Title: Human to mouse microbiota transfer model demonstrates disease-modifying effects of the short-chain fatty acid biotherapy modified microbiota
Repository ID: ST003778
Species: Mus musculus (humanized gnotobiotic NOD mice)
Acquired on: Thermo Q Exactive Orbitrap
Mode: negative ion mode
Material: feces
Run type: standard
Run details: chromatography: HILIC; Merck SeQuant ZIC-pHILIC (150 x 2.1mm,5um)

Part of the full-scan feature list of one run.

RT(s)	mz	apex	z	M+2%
424	151.040	5.8e5	1	-
429	99.009	3.5e5	-	-
432	134.047	1.1e6	-	-
435	176.035	8.9e5	1	-
435	124.991	4.0e5	-	-
449	87.045	1.2e6	1	-
449	194.046	2.6e5	1	-
457	506.832	2.7e5	1	-
458	106.041	2.6e5	-	-
459	165.044	4.2e5	-	-
460	165.070	4.5e5	-	-
461	119.050	1.7e6	1	-
461	137.036	6.8e5	1	-
461	146.966	3.5e5	-	-
462	165.056	4.8e7	1	1
462	121.066	2.7e6	1	-
463	187.037	5.9e5	1	-
464	190.051	2.5e5	-	-
468	168.066	6.1e5	1	-
471	122.025	1.1e7	1	1
477	111.008	3.2e5	-	-
477	111.011	3.1e5	-	-
477	111.035	2.6e5	-	-
478	289.042	1.2e6	-	-
478	355.013	5.9e5	-	-
478	460.977	3.8e5	1	-
479	111.020	3.2e7	1	1
479	227.067	1.8e7	1	1
479	290.063	6.4e6	1	2
479	455.141	3.8e6	1	5
479	311.050	1.6e6	1	-
479	311.029	9.8e5	1	35
479	184.061	2.3e5	1	-
480	263.044	3.7e6	1	33
480	166.050	2.7e6	1	-
480	249.049	2.0e6	-	-
480	333.031	5.1e5	-	-
480	477.124	3.9e5	1	-
480	138.056	3.6e5	1	-
480	112.017	2.7e5	-	-
480	273.073	2.6e5	1	-
481	271.057	1.2e6	1	-
481	293.039	3.5e5	1	-
481	395.006	2.6e5	-	-
485	96.993	8.4e5	-	-
486	129.019	2.7e6	1	1
488	167.035	3.0e5	1	-
491	162.023	3.1e5	-	-
492	106.041	2.3e5	-	-
493	145.053	4.4e5	1	-
493	372.005	3.2e5	-	-
493	144.045	2.6e5	-	-
493	160.077	2.5e5	1	-
494	204.066	2.5e7	1	1
494	115.040	8.6e5	1	-
494	226.048	3.7e5	-	-
494	332.013	3.4e5	1	-
494	437.977	3.0e5	-	-
499	188.035	4.3e5	-	-
499	116.050	2.4e5	-	-
500	543.941	2.4e5	-	-
502	141.019	7.8e5	1	-
502	97.029	7.1e5	1	-
510	111.009	4.7e6	1	1
518	416.841	3.3e5	-	-
519	134.047	3.8e6	1	-
519	266.089	1.0e6	-	-
519	329.085	4.1e5	-	-
521	109.029	1.4e6	-	-
521	153.019	7.0e7	1	1
521	350.870	2.9e5	-	-
522	108.021	8.2e5	1	-
523	153.009	6.2e5	1	-
523	153.036	4.2e5	-	-
523	310.877	3.2e5	-	-
526	153.041	5.6e5	-	-
532	90.971	2.8e5	-	-
537	185.082	2.6e5	1	-
538	172.040	3.9e5	1	-
539	172.007	1.4e6	1	4
539	146.966	3.7e5	-	-
543	129.019	6.3e5	-	-
551	174.056	1.3e6	1	-
552	90.971	2.7e5	-	-
555	134.047	2.3e7	1	-
557	197.043	1.6e6	1	-
557	135.044	4.9e5	1	-
558	371.218	1.2e6	-	-
558	190.037	3.4e5	1	-
558	185.106	3.0e5	2	-
560	372.222	2.3e5	-	-
561	157.014	4.3e5	1	-
567	164.035	2.5e5	1	-
568	181.051	4.0e6	1	1
568	90.971	3.0e5	-	-
590	164.072	3.9e6	1	-
603	89.024	1.3e6	1	-
608	368.941	3.2e5	1	-
609	197.006	4.9e5	1	-
609	331.923	2.7e5	1	-
